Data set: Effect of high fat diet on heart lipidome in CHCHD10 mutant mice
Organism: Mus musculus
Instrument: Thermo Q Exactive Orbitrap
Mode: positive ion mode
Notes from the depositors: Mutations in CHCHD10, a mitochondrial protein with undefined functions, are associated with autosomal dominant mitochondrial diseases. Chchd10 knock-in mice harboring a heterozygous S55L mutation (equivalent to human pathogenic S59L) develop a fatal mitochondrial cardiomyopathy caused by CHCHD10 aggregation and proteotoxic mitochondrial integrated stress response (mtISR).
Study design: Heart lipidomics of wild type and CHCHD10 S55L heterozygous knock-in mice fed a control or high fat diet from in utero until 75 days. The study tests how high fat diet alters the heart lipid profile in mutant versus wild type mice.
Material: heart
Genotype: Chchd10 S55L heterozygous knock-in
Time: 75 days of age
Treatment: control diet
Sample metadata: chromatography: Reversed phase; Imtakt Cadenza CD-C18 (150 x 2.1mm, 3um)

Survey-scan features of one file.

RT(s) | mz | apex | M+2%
1391 | 846.291 | 2.3e5 | -
1391 | 733.727 | 2.0e5 | -
1391 | 974.873 | 2.0e5 | -
1391 | 685.616 | 1.9e5 | -
1393 | 1058.847 | 4.2e5 | -
1393 | 684.650 | 3.4e5 | -
1393 | 776.675 | 3.1e5 | -
1393 | 601.569 | 2.9e5 | -
1393 | 848.291 | 2.4e5 | -
1393 | 561.524 | 2.3e5 | -
1393 | 698.628 | 2.2e5 | -
1393 | 863.753 | 2.2e5 | -
1393 | 637.558 | 2.1e5 | -
1393 | 891.725 | 2.1e5 | -
1393 | 995.823 | 2.0e5 | -
1394 | 842.707 | 2.3e6 | 19
1394 | 1032.835 | 1.6e6 | -
1394 | 710.666 | 3.4e5 | -
1394 | 794.644 | 3.0e5 | -
1394 | 490.425 | 2.8e5 | -
1394 | 1187.753 | 2.7e5 | -
1394 | 653.549 | 2.2e5 | -
1394 | 1186.994 | 2.0e5 | -
1395 | 724.717 | 1.2e6 | -
1395 | 992.770 | 4.5e5 | -
1395 | 982.820 | 4.2e5 | -
1395 | 1023.883 | 4.1e5 | -
1395 | 606.548 | 3.5e5 | -
1395 | 754.728 | 3.3e5 | -
1395 | 638.572 | 2.9e5 | -
1395 | 997.869 | 2.7e5 | -
1395 | 854.743 | 2.7e5 | -
1395 | 802.690 | 2.0e5 | -
1396 | 738.660 | 2.2e6 | -
1396 | 712.645 | 2.1e6 | 11
1396 | 942.754 | 1.4e6 | -
1396 | 338.341 | 8.1e5 | -
1396 | 680.691 | 7.0e5 | -
1396 | 522.561 | 5.2e5 | -
1396 | 838.748 | 5.1e5 | -
1396 | 810.717 | 2.9e5 | -
1396 | 398.435 | 2.8e5 | -
1396 | 473.399 | 2.7e5 | -
1396 | 290.269 | 2.0e5 | -
1396 | 692.691 | 1.9e5 | -
1396 | 624.628 | 1.9e5 | -
1397 | 916.795 | 8.7e5 | -
1397 | 614.572 | 4.2e5 | -
1397 | 948.967 | 3.2e5 | -
1397 | 591.535 | 2.2e5 | -
1398 | 1008.835 | 3.4e6 | -
1398 | 764.676 | 3.1e6 | -
1398 | 920.822 | 3.0e5 | -
1400 | 890.780 | 1.2e6 | -
1400 | 726.660 | 1.0e6 | -
1400 | 864.764 | 6.6e5 | -
1400 | 1034.846 | 5.7e5 | -
1400 | 812.621 | 5.3e5 | -
1400 | 782.570 | 4.7e5 | -
1400 | 748.527 | 4.0e5 | -
1400 | 832.883 | 3.4e5 | -
1400 | 870.696 | 3.3e5 | -
1400 | 808.583 | 3.2e5 | -
1400 | 1189.009 | 3.0e5 | -
1400 | 742.537 | 2.8e5 | -
1400 | 392.287 | 2.7e5 | -
1400 | 1059.853 | 2.6e5 | -
1400 | 339.345 | 2.6e5 | -
1400 | 793.556 | 2.6e5 | -
1400 | 776.749 | 2.6e5 | -
1400 | 716.523 | 2.5e5 | -
1400 | 735.572 | 2.5e5 | -
1400 | 537.536 | 2.2e5 | -
1400 | 536.165 | 2.1e5 | -
1400 | 790.623 | 2.1e5 | -
1400 | 772.584 | 2.0e5 | -
1401 | 856.723 | 2.0e6 | 21
1401 | 802.765 | 3.9e5 | -
1401 | 858.450 | 2.4e5 | -
1401 | 1171.981 | 2.1e5 | -
1402 | 790.691 | 2.5e6 | -
1402 | 968.769 | 1.8e6 | -
1402 | 866.723 | 6.9e5 | -
1402 | 724.681 | 5.9e5 | -
1402 | 642.603 | 4.4e5 | -
1402 | 840.709 | 4.0e5 | -
1402 | 768.744 | 3.6e5 | -
1402 | 904.941 | 3.5e5 | -
1402 | 550.628 | 2.9e5 | -
1402 | 1046.851 | 2.1e5 | -
1402 | 828.780 | 1.9e5 | -
1403 | 816.707 | 2.1e6 | -
1403 | 738.732 | 7.2e5 | -
1403 | 698.665 | 6.0e5 | -
1403 | 412.451 | 5.6e5 | -
1403 | 664.732 | 4.3e5 | -
1403 | 663.627 | 3.4e5 | -
1403 | 896.711 | 3.0e5 | -
1403 | 996.837 | 2.0e5 | -
1404 | 918.754 | 2.4e6 | -
1404 | 752.676 | 1.6e6 | -
1404 | 892.738 | 1.3e6 | -
1404 | 631.565 | 4.9e5 | -
1404 | 1084.866 | 3.2e5 | 38
1404 | 694.706 | 3.0e5 | -
1406 | 706.706 | 2.7e5 | -
1407 | 798.675 | 3.6e6 | 17
1407 | 842.723 | 2.1e6 | -
1407 | 781.649 | 1.1e6 | 25
1407 | 1022.851 | 3.5e5 | -
1408 | 994.784 | 7.8e5 | -
1408 | 910.787 | 2.0e5 | -
1409 | 778.691 | 2.0e6 | -
1409 | 830.722 | 4.2e5 | -
1409 | 1020.799 | 2.7e5 | -
1410 | 1010.850 | 1.6e6 | 24
1410 | 804.707 | 1.2e6 | -
1410 | 892.794 | 9.2e5 | 29
1410 | 1060.865 | 6.9e5 | 32
1410 | 872.742 | 6.1e5 | -
1410 | 515.425 | 4.3e5 | -
1410 | 1051.913 | 3.8e5 | -
1410 | 1025.898 | 3.2e5 | -
1410 | 991.013 | 2.9e5 | -
1410 | 1077.928 | 2.7e5 | -
1410 | 628.585 | 2.1e5 | -
1410 | 1173.996 | 2.0e5 | -
1410 | 565.567 | 2.0e5 | -
1412 | 868.738 | 2.5e6 | -
1412 | 918.810 | 9.0e5 | -
1412 | 752.748 | 7.7e5 | -
1412 | 866.778 | 4.5e5 | -
1412 | 712.680 | 3.0e5 | -
1412 | 685.518 | 2.6e5 | -
1412 | 549.393 | 2.2e5 | -
1412 | 900.802 | 1.9e5 | -
1413 | 781.612 | 1.3e6 | 23
1413 | 671.503 | 1.1e6 | -
1413 | 577.425 | 7.5e5 | -
1413 | 399.252 | 7.5e5 | -
1413 | 984.834 | 7.1e5 | -
1413 | 591.441 | 6.3e5 | -
1413 | 523.378 | 5.7e5 | -
1413 | 739.565 | 5.3e5 | -
1413 | 831.665 | 4.3e5 | -
1413 | 501.408 | 3.5e5 | -
1413 | 845.680 | 3.4e5 | -
1413 | 395.367 | 3.0e5 | -
1413 | 906.732 | 2.9e5 | -
1413 | 331.190 | 2.6e5 | -
1413 | 415.211 | 2.5e5 | -
1413 | 575.409 | 2.4e5 | -
1413 | 633.531 | 2.2e5 | -
1413 | 477.445 | 2.1e5 | -
1413 | 668.620 | 2.1e5 | -
1414 | 907.727 | 3.7e6 | -
1414 | 950.795 | 3.3e6 | 31
1414 | 964.810 | 2.1e6 | 31
1414 | 923.767 | 1.9e6 | -
1414 | 936.779 | 1.6e6 | 28
1414 | 713.549 | 1.3e6 | 16
1414 | 996.799 | 1.3e6 | -
1414 | 603.440 | 1.2e6 | -
1414 | 909.748 | 1.2e6 | -
1414 | 1036.866 | 1.1e6 | -
1414 | 924.750 | 9.8e5 | -
1414 | 535.378 | 9.7e5 | -
1414 | 467.315 | 9.5e5 | -
1414 | 901.646 | 9.1e5 | 30
1414 | 645.487 | 8.9e5 | -
1414 | 455.315 | 6.4e5 | -
1414 | 509.362 | 6.1e5 | -
1414 | 708.721 | 6.1e5 | -
1414 | 727.566 | 5.9e5 | -
1414 | 659.502 | 5.8e5 | -
1414 | 740.569 | 4.2e5 | -
1414 | 373.237 | 3.4e5 | -
1414 | 807.628 | 3.3e5 | -
1414 | 327.304 | 3.1e5 | -
1414 | 767.597 | 2.8e5 | -
1414 | 507.347 | 2.7e5 | -
1414 | 643.472 | 2.7e5 | -
1414 | 613.570 | 2.4e5 | -
1414 | 1018.795 | 2.4e5 | -
1414 | 769.557 | 2.3e5 | -
1414 | 481.331 | 2.3e5 | -
1414 | 387.252 | 2.3e5 | -
1414 | 341.320 | 1.9e5 | -
1415 | 970.784 | 3.9e6 | -
1415 | 740.675 | 3.1e6 | 16
1415 | 441.300 | 4.1e5 | -
1415 | 874.931 | 2.9e5 | -
1415 | 771.647 | 2.8e5 | -
1415 | 745.557 | 2.3e5 | -
1415 | 495.347 | 2.1e5 | -
1415 | 699.534 | 2.1e5 | -
1417 | 606.553 | 7.3e5 | -
1417 | 804.779 | 4.8e5 | -
1417 | 658.649 | 2.4e5 | -
1417 | 699.256 | 2.0e5 | -
